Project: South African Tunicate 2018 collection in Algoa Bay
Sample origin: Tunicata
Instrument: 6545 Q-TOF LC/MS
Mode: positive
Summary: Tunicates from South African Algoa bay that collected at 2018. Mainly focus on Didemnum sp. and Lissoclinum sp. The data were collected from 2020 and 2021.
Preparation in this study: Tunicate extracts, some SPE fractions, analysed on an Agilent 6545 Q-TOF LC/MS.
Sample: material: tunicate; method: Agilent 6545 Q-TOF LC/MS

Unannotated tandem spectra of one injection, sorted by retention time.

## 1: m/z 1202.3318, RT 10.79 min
MZ	RA
355.0699	1.00
221.0835	0.88
281.0507	0.79
429.0868	0.51
341.0168	0.36
430.0861	0.33
295.1021	0.32
207.0312	0.29
503.1037	0.26
342.0194	0.20
357.0712	0.19
283.0449	0.16
400.9796	0.15
415.0357	0.15
356.0699	0.15
222.0856	0.14
416.0347	0.14
147.0657	0.13

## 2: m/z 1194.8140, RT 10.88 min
MZ	RA
1194.8052	1.00
898.4731	0.25
307.2611	0.16
786.3567	0.15
1186.1826	0.12
564.2371	0.11
785.3635	0.10
841.4169	0.09
1190.2286	0.08
793.4088	0.07
955.5347	0.05
915.9610	0.04
1189.6296	0.04
1146.8839	0.03
788.4918	0.03
843.5574	0.02

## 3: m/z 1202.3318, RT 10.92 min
MZ	RA
1202.3275	1.00
355.0692	0.96
429.0869	0.92
430.0879	0.56
221.0835	0.50
281.0502	0.42
503.1057	0.37
295.1017	0.24
369.1152	0.24
357.0639	0.20
341.0102	0.19
94.9107	0.14
431.0796	0.13
578.1237	0.12
73.0450	0.11
415.0313	0.11
505.0984	0.11
282.0543	0.09

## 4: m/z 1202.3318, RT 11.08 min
MZ	RA
1202.3287	1.00
281.0518	0.76
221.0838	0.69
429.0870	0.53
430.0905	0.48
503.1067	0.47
355.0701	0.37
356.0675	0.24
342.0182	0.22
431.0808	0.21
1186.2974	0.20
505.1046	0.19
415.0335	0.16
504.1064	0.15
73.0448	0.13
651.1450	0.13
652.1428	0.12
1185.2982	0.11

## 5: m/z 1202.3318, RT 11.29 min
MZ	RA
1202.3304	1.00
429.0889	0.63
355.0685	0.58
221.0823	0.53
295.1040	0.38
503.1042	0.34
356.0697	0.33
430.0853	0.29
281.0501	0.29
505.1098	0.24
431.0849	0.16
1185.2971	0.16
320.1432	0.15
283.0457	0.14
504.1101	0.13
726.1608	0.10
727.1518	0.09
369.1213	0.09

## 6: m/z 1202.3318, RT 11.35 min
MZ	RA
1202.3306	1.00
429.0875	0.96
355.0687	0.91
356.0665	0.38
503.1049	0.32
295.1032	0.26
357.0650	0.26
430.0854	0.24
281.0488	0.23
369.1212	0.22
221.0856	0.19
223.0794	0.17
222.0841	0.17
504.1048	0.15
1188.3120	0.15
1186.3004	0.14
147.0653	0.11
1189.2739	0.10

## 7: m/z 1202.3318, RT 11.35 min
MZ	RA
221.0835	1.00
147.0657	0.94
73.0470	0.91
281.0500	0.84
341.0168	0.72
355.0674	0.57
356.0685	0.35
207.0314	0.33
282.0523	0.27
283.0468	0.27
415.0368	0.22
222.0853	0.21
343.0150	0.19
266.9988	0.18
416.0366	0.13
400.9816	0.13
326.9659	0.12
429.0866	0.11

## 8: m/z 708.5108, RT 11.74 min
MZ	RA
663.4528	1.00
664.4553	0.48
708.5084	0.27
607.3899	0.25
551.3226	0.12
608.3925	0.11
665.4595	0.09
495.2656	0.07
552.3268	0.05
221.1382	0.04

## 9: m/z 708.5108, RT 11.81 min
MZ	RA
663.4525	1.00
664.4544	0.64
607.3885	0.33
708.5089	0.21
608.3921	0.16
665.4592	0.13
551.3283	0.10
552.3315	0.10
441.2056	0.06
495.2639	0.05
408.2284	0.04

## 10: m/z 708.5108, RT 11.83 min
MZ	RA
495.2655	1.00
551.3260	0.84
496.2668	0.64
552.3303	0.35
439.2021	0.32
608.3911	0.17
607.3928	0.16
57.0695	0.15
440.1996	0.12
609.4040	0.12
327.0737	0.11
553.3292	0.09
649.5021	0.07
383.1401	0.06
113.0370	0.06
511.4081	0.06
73.0297	0.06
384.1049	0.05

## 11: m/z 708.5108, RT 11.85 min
MZ	RA
663.4537	1.00
664.4559	0.76
708.5080	0.75
607.3879	0.59
608.3878	0.44
665.4593	0.25
589.3328	0.11
319.2445	0.09
666.4654	0.08
468.9754	0.08
495.2621	0.07
280.2518	0.05
439.1946	0.05
327.0753	0.04
74.0966	0.04
666.4077	0.04

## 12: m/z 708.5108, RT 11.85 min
MZ	RA
551.3268	1.00
495.2672	0.85
496.2653	0.49
439.1998	0.46
552.3255	0.35
607.3920	0.29
553.3322	0.18
383.1394	0.17
85.0997	0.15
497.2774	0.13
554.3374	0.13
99.0679	0.12
672.6777	0.11
440.2022	0.11
609.4006	0.11
664.4426	0.10
456.2768	0.08
608.3914	0.07

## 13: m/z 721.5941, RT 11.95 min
MZ	RA
721.5912	1.00
73.0480	0.06
255.2288	0.05
59.0597	0.04
133.0999	0.04
467.3576	0.04
579.4532	0.02
638.3685	0.01
559.5094	0.01

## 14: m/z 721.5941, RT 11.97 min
MZ	RA
721.5945	1.00
486.0898	0.04
411.2923	0.03
212.1040	0.02
577.4904	0.02
59.0590	0.02
658.6337	0.01
206.1243	0.01

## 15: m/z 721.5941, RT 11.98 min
MZ	RA
721.5931	1.00
241.2510	0.03
606.5817	0.03
706.4746	0.03
190.0929	0.02
605.8112	0.01
679.6158	0.01

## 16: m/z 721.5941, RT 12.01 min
MZ	RA
721.5908	1.00
457.3762	0.09
73.0280	0.08
339.1143	0.05
92.0611	0.04
296.2951	0.04
188.0898	0.03
584.5908	0.02
674.5432	0.02
521.5114	0.02
474.3853	0.01
380.3525	0.01

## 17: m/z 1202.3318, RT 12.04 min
MZ	RA
1202.3323	1.00
429.0875	0.72
355.0711	0.50
281.0516	0.44
503.1044	0.41
147.0652	0.24
221.0845	0.23
430.0882	0.22
369.1189	0.20
431.0837	0.18
505.1093	0.17
295.1009	0.13
1188.2955	0.12
1003.4829	0.10
504.1068	0.10
282.0532	0.10
296.1010	0.09
357.0635	0.08

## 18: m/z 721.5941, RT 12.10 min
MZ	RA
721.5934	1.00
525.4158	0.12
113.0580	0.06
533.4564	0.06
336.1433	0.05
581.4855	0.04
242.1148	0.04
371.3137	0.03
364.8603	0.02

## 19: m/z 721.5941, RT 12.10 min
MZ	RA
721.5925	1.00
81.0680	0.19
121.0617	0.12
397.2726	0.11
347.3269	0.10
137.1331	0.09
417.2005	0.07
468.2339	0.07
285.2693	0.07
139.1096	0.04
695.6993	0.03
705.7382	0.01

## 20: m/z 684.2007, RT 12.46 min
MZ	RA
73.0466	1.00
341.0166	0.76
147.0658	0.62
221.0848	0.57
207.0315	0.45
342.0164	0.39
355.0710	0.34
400.9845	0.23
281.0523	0.18
75.0449	0.17
324.9859	0.15
357.0647	0.11
74.0489	0.10
266.9991	0.09
402.9799	0.09
149.0623	0.08
363.1695	0.08
268.9938	0.08

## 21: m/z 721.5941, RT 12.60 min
MZ	RA
721.5931	1.00
85.1038	0.18
69.0678	0.18
649.5789	0.12
517.3759	0.09
415.0423	0.09
327.2027	0.03
111.0415	0.03

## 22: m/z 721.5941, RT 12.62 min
MZ	RA
721.5938	1.00
679.5847	0.03
675.6062	0.02
481.3041	0.02
661.0820	0.01
625.3395	0.01

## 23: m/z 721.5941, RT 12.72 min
MZ	RA
721.5921	1.00
721.5068	0.17
721.2549	0.07

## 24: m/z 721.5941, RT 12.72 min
MZ	RA
721.5931	1.00
635.4158	0.18
391.2720	0.03
675.6088	0.03
381.2431	0.02

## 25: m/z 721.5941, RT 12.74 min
MZ	RA
721.5916	1.00
603.4969	0.08
706.7053	0.07
89.0586	0.06

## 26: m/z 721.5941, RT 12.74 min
MZ	RA
721.5902	1.00
150.1038	0.19
467.1306	0.12
235.1264	0.10
236.1465	0.08
59.0494	0.06
133.0832	0.06
540.2465	0.06
630.4918	0.04
468.3450	0.02

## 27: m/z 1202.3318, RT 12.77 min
MZ	RA
1202.3319	1.00
355.0691	0.85
503.1064	0.53
429.0873	0.50
221.0834	0.48
369.1210	0.28
281.0502	0.22
430.0915	0.22
504.1058	0.19
295.1044	0.19
431.0844	0.18
356.0704	0.15
505.1010	0.15
1185.2943	0.12
282.0476	0.12
64.0445	0.11
725.1529	0.11
1188.2902	0.09

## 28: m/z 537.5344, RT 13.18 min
MZ	RA
299.3049	1.00
537.5305	0.65
282.2774	0.55
281.2927	0.52
300.3074	0.33
57.0701	0.27
283.2898	0.11
328.3437	0.09
254.2641	0.09
519.5181	0.08
225.2217	0.05
494.4689	0.05
511.1165	0.04
281.2581	0.04
283.1449	0.03

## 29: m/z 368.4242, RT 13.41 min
MZ	RA
368.4278	1.00
60.0797	0.36
73.0467	0.23

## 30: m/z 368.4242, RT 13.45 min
MZ	RA
368.4236	1.00
73.0296	0.17

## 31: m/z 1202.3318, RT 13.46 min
MZ	RA
355.0698	1.00
221.0839	0.95
281.0516	0.80
429.0867	0.75
356.0703	0.37
430.0898	0.36
147.0646	0.31
341.0167	0.29
295.1031	0.28
282.0495	0.22
503.1085	0.21
222.0848	0.21
431.0852	0.20
73.0470	0.19
369.1205	0.17
415.0358	0.16
207.0309	0.15
357.0690	0.14

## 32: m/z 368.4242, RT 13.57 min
MZ	RA
368.4245	1.00
240.1908	0.01

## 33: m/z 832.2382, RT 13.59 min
MZ	RA
355.0687	1.00
281.0504	0.43
832.2368	0.28
429.0876	0.25
221.0830	0.24
578.1161	0.17
356.0644	0.17
251.1243	0.15
577.1223	0.14
357.0587	0.14
282.0504	0.13
73.0459	0.13
245.2246	0.12
107.0860	0.12
578.3829	0.11
564.4761	0.11
504.1126	0.08
816.8057	0.07

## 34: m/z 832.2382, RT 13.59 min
MZ	RA
281.0501	1.00
221.0831	0.99
355.0681	0.86
73.0475	0.48
147.0641	0.47
282.0543	0.33
357.0703	0.28
417.0303	0.28
342.0299	0.20
283.0459	0.20
341.0187	0.18
356.0750	0.17
223.0836	0.16
284.0460	0.16
343.0154	0.16
209.0294	0.15
266.9975	0.14
431.0847	0.13

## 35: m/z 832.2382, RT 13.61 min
MZ	RA
355.0693	1.00
832.2399	0.68
429.0907	0.31
281.0548	0.30
207.0330	0.25
503.1092	0.24
113.0592	0.20
491.0503	0.15
770.4586	0.12
356.0693	0.12
381.3108	0.11
505.1031	0.11
221.0848	0.10
431.0840	0.10
632.4865	0.10
819.2103	0.09
358.0688	0.09
401.9819	0.08

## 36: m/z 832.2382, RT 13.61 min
MZ	RA
355.0684	1.00
281.0504	0.94
221.0840	0.63
147.0660	0.58
341.0179	0.51
356.0698	0.36
73.0459	0.35
415.0359	0.26
266.9990	0.21
222.0832	0.19
109.0987	0.17
147.1148	0.15
343.0080	0.15
282.0496	0.14
416.0362	0.12
503.1118	0.11
207.0285	0.11
253.8215	0.10

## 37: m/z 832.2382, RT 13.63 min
MZ	RA
355.0712	1.00
356.0721	0.98
832.2327	0.71
580.1227	0.36
281.0501	0.35
504.1081	0.28
312.2035	0.27
342.0114	0.25
797.4975	0.21
553.5419	0.20
429.0858	0.19
282.0473	0.14
355.1036	0.13
503.1088	0.13
431.0839	0.13
578.1234	0.11
566.4140	0.09
577.1212	0.09

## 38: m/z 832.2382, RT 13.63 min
MZ	RA
355.0707	1.00
356.0683	0.61
281.0497	0.50
415.0374	0.31
147.0661	0.25
221.0837	0.24
282.0532	0.23
148.0661	0.23
73.0457	0.19
184.0702	0.14
208.0347	0.14
357.0633	0.14
342.0134	0.13
222.0849	0.13
359.0687	0.11
341.0186	0.10
57.0148	0.08
310.1396	0.08

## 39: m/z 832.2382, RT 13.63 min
MZ	RA
73.0466	1.00
281.0503	0.93
207.0307	0.73
147.0651	0.72
221.0837	0.68
148.0636	0.42
341.0164	0.28
326.9648	0.28
400.9853	0.27
266.9992	0.25
324.9867	0.21
327.9673	0.21
267.9984	0.19
283.2622	0.18
133.0998	0.16
265.0226	0.16
268.9997	0.15
184.0717	0.13

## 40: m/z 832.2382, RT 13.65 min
MZ	RA
355.0698	1.00
832.2366	0.56
281.0522	0.33
221.0832	0.24
503.1019	0.20
429.0881	0.16
369.1169	0.16
356.0695	0.14
283.0468	0.12
579.1189	0.10
577.1265	0.10
146.1043	0.08
504.1013	0.08
505.0981	0.06
430.0884	0.05
357.0583	0.04
617.4298	0.04
341.0181	0.04

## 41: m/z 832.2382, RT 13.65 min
MZ	RA
355.0681	1.00
281.0511	0.94
221.0818	0.71
73.0468	0.47
326.9624	0.47
147.0638	0.43
207.0331	0.43
341.0168	0.38
356.0718	0.37
357.0648	0.29
400.9799	0.26
209.0277	0.24
342.0177	0.23
327.9615	0.21
417.0332	0.20
283.0472	0.20
251.2372	0.19
415.0379	0.18

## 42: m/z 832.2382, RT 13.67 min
MZ	RA
356.0675	1.00
281.0509	0.76
282.0487	0.72
221.0832	0.62
355.0708	0.54
341.0143	0.54
73.0462	0.50
207.0315	0.44
266.9989	0.36
147.0644	0.32
357.0711	0.26
400.9866	0.21
247.1595	0.21
561.4852	0.20
222.0835	0.18
343.0078	0.17
806.6556	0.17
358.0696	0.17

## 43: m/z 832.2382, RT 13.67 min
MZ	RA
73.0463	1.00
221.0837	0.92
266.9977	0.62
147.0639	0.56
341.0164	0.43
281.0499	0.38
207.0297	0.32
268.9992	0.19
82.0719	0.19
57.0703	0.17
267.9998	0.16
149.0614	0.15
144.0994	0.15
283.0515	0.14
282.0503	0.14
148.0627	0.12
343.0146	0.11
355.0711	0.10

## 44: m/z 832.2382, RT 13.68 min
MZ	RA
355.0667	1.00
356.0683	0.51
282.0524	0.46
832.2405	0.45
357.0670	0.33
83.0832	0.30
295.1580	0.22
177.1103	0.18
429.0869	0.18
503.1064	0.18
400.9869	0.16
221.0845	0.16
342.0110	0.16
504.1112	0.16
231.1164	0.12
281.0498	0.12
371.2195	0.11
283.0441	0.11

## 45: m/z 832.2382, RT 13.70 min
MZ	RA
355.0699	1.00
281.0522	0.79
356.0666	0.62
503.1042	0.58
221.0840	0.56
832.2365	0.35
266.9971	0.33
406.9467	0.27
357.0673	0.22
578.1273	0.20
489.0534	0.19
577.1215	0.15
795.7995	0.14
506.0827	0.13
520.2822	0.13
430.0813	0.13
566.4851	0.11
282.0503	0.11

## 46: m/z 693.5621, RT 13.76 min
MZ	RA
693.5619	1.00
509.2747	0.10
348.2296	0.07
75.0991	0.05
679.6439	0.04
676.5934	0.03
577.5950	0.03
284.7263	0.02

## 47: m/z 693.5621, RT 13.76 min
MZ	RA
693.5629	1.00
59.0567	0.56
99.0438	0.41
109.0987	0.41
460.3682	0.22
295.2242	0.22
143.0873	0.21
430.3479	0.20
288.2197	0.18
577.5893	0.13
147.1092	0.12
110.0331	0.10
165.0934	0.08
109.1202	0.02

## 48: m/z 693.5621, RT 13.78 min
MZ	RA
693.5616	1.00
137.1306	0.09
467.2132	0.08
578.2990	0.08
606.4875	0.07
678.6839	0.05
567.3206	0.05
176.1378	0.04
397.3063	0.03
554.3020	0.03
651.6006	0.03

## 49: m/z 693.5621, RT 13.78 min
MZ	RA
693.5614	1.00
69.0677	0.19
243.1353	0.18
87.0444	0.17
676.5847	0.15
419.2255	0.10
309.3302	0.10
312.3009	0.10
661.5531	0.06
211.0578	0.05

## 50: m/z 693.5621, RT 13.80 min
MZ	RA
693.5623	1.00
293.2264	0.12
143.0807	0.09
139.9117	0.06
679.5945	0.05
409.3719	0.03
458.3045	0.03
537.4845	0.03
135.1235	0.03
661.3769	0.02
577.9479	0.01

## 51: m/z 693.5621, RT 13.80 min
MZ	RA
693.5559	1.00
83.0861	0.24
221.0799	0.15
189.0735	0.14
309.2747	0.10
171.1032	0.06
437.3254	0.04
446.3463	0.04

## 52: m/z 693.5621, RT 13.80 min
MZ	RA
59.0485	1.00
129.0349	0.16
328.3271	0.16
309.1708	0.14
309.3788	0.08
202.0560	0.06
311.2393	0.04

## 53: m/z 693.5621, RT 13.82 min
MZ	RA
693.5645	1.00
83.0856	0.31
407.2874	0.24
213.1255	0.16
537.4636	0.14
676.5989	0.12
660.5821	0.07
352.2900	0.06
654.0779	0.06

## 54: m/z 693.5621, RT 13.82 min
MZ	RA
693.5660	1.00
243.1704	0.69
87.0425	0.38
209.0952	0.19
309.2806	0.13
458.3786	0.12
132.0744	0.11
342.2004	0.09

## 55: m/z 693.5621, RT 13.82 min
MZ	RA
347.2310	1.00
57.0681	0.52
59.0489	0.44
99.1064	0.36
620.4916	0.28
70.0640	0.27
95.0830	0.23
454.1846	0.20

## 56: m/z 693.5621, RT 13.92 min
MZ	RA
95.0844	1.00
71.0128	0.80
121.0995	0.56
59.0473	0.53
172.0867	0.43
162.0150	0.30
693.5629	0.22
255.1675	0.14
487.3702	0.04

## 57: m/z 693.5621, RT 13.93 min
MZ	RA
693.5631	1.00
458.3818	0.08
286.2584	0.05
623.5345	0.04
433.2574	0.03
520.3538	0.03
74.0937	0.03
172.0930	0.01

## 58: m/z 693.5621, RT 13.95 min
MZ	RA
693.5632	1.00
70.0643	0.10
264.2637	0.09
307.2600	0.04
310.2837	0.01

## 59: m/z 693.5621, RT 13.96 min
MZ	RA
693.5626	1.00
573.5544	0.07
74.0967	0.04
577.5875	0.02
537.4804	0.02
148.0854	0.02
341.3107	0.02
599.4899	0.01
361.2649	0.01
300.1996	0.01

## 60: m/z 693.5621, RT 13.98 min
MZ	RA
693.5612	1.00
89.0587	0.07
162.0359	0.05
143.1536	0.04
306.2515	0.04
210.1522	0.02

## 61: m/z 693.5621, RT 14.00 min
MZ	RA
693.5637	1.00
311.2938	0.10
314.1777	0.10
103.0366	0.07
133.0834	0.06
310.2232	0.06
343.1830	0.05
399.2967	0.04
327.1945	0.03
676.4035	0.02
174.0755	0.02
547.3939	0.02
622.4913	0.01
540.2708	0.01

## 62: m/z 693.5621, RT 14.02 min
MZ	RA
693.5625	1.00
133.0862	0.07
453.3293	0.05
57.0681	0.05
89.0615	0.03
282.2749	0.03
226.0724	0.02
67.0533	0.02
505.2683	0.02

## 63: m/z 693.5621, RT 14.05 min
MZ	RA
693.5621	1.00
59.0621	0.19
660.6575	0.11
221.1414	0.09
74.0960	0.09
635.3303	0.05
498.2879	0.02
629.4534	0.01

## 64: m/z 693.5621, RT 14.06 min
MZ	RA
693.5623	1.00
119.0855	0.09
567.4691	0.07
145.1255	0.05
129.0534	0.04
495.4355	0.04
135.0875	0.04
275.2204	0.04
615.5666	0.01
399.6729	0.01

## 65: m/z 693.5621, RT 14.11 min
MZ	RA
693.5613	1.00
492.3630	0.08
613.3263	0.06
184.0682	0.05
374.3831	0.05
676.6967	0.04
149.0943	0.02
676.6014	0.01
325.2234	0.01

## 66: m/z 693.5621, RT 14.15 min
MZ	RA
693.5642	1.00
177.1102	0.23
650.4308	0.16
184.0687	0.14
499.3118	0.11
74.0968	0.11
679.4800	0.10
619.5390	0.09
133.0878	0.06
438.3435	0.03
302.2201	0.03
440.2900	0.02

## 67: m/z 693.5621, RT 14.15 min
MZ	RA
693.5673	1.00
133.0872	0.27
649.4670	0.25
142.1204	0.25
515.3320	0.24
536.2886	0.22
235.1168	0.16
239.1444	0.15
227.0807	0.14
162.0225	0.11
60.0457	0.10
183.1729	0.10

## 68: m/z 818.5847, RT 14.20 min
MZ	RA
818.5857	1.00
184.0732	0.59
759.4914	0.14
635.4919	0.11
58.9593	0.11
153.1245	0.11
231.1578	0.08
761.4933	0.08
121.0990	0.06
603.5381	0.05
801.5289	0.05
754.4279	0.05
411.3572	0.05
62.0611	0.04
364.3593	0.04
196.0357	0.04
719.1845	0.04
804.5913	0.04

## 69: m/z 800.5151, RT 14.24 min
MZ	RA
800.5169	1.00
184.0730	0.68
186.0779	0.22
742.4416	0.14
741.4437	0.14
741.6976	0.14
633.5718	0.13
659.5628	0.12
663.5677	0.08
785.5907	0.07
673.2985	0.07
536.3442	0.06
58.0641	0.06
617.4495	0.06
787.2043	0.05
784.5767	0.05
794.4260	0.05
782.5798	0.05

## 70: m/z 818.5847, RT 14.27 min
MZ	RA
818.5734	1.00
184.0728	0.76
759.4937	0.18
185.0783	0.15
577.5403	0.12
86.0971	0.12
762.4732	0.11
756.4957	0.10
804.5871	0.10
692.2797	0.07
381.2916	0.07
678.5744	0.06
805.1782	0.06
803.5706	0.04
124.9962	0.04
540.2707	0.04
718.6162	0.04
726.5114	0.03

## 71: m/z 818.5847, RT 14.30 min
MZ	RA
818.5816	1.00
184.0727	0.53
759.4906	0.20
145.1213	0.10
815.4501	0.08
720.4569	0.08
638.4860	0.07
635.4952	0.07
540.2712	0.06
768.5474	0.06
751.5049	0.06
760.5013	0.06
603.7006	0.05
804.5855	0.04
86.0935	0.04
570.5200	0.03
707.9227	0.03
777.4855	0.03

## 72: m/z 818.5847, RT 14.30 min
MZ	RA
184.0725	1.00
635.5019	0.14
86.0967	0.13
185.0750	0.08
759.4921	0.08
603.5325	0.05
57.0703	0.04
71.0860	0.04
125.0001	0.04
637.5079	0.04
196.0749	0.04
636.5034	0.03

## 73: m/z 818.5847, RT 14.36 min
MZ	RA
818.5803	1.00
184.0734	0.48
760.4954	0.20
759.4942	0.19
131.0714	0.16
287.6944	0.12
59.0498	0.11
805.9077	0.09
146.9797	0.09
697.5168	0.08
717.6025	0.07
635.4929	0.07
804.5809	0.07
750.4993	0.07
760.5436	0.06
257.2473	0.05
731.3499	0.05
716.3294	0.04

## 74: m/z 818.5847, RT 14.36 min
MZ	RA
184.0731	1.00
759.4973	0.12
146.9795	0.11
635.5001	0.09
636.5014	0.08
637.5118	0.08
198.9735	0.07
86.0973	0.07
760.5027	0.07
98.0961	0.06
761.5088	0.05
392.2068	0.05
124.9991	0.05
100.1124	0.05
133.0838	0.04
196.0723	0.04
127.1483	0.03
751.4955	0.03
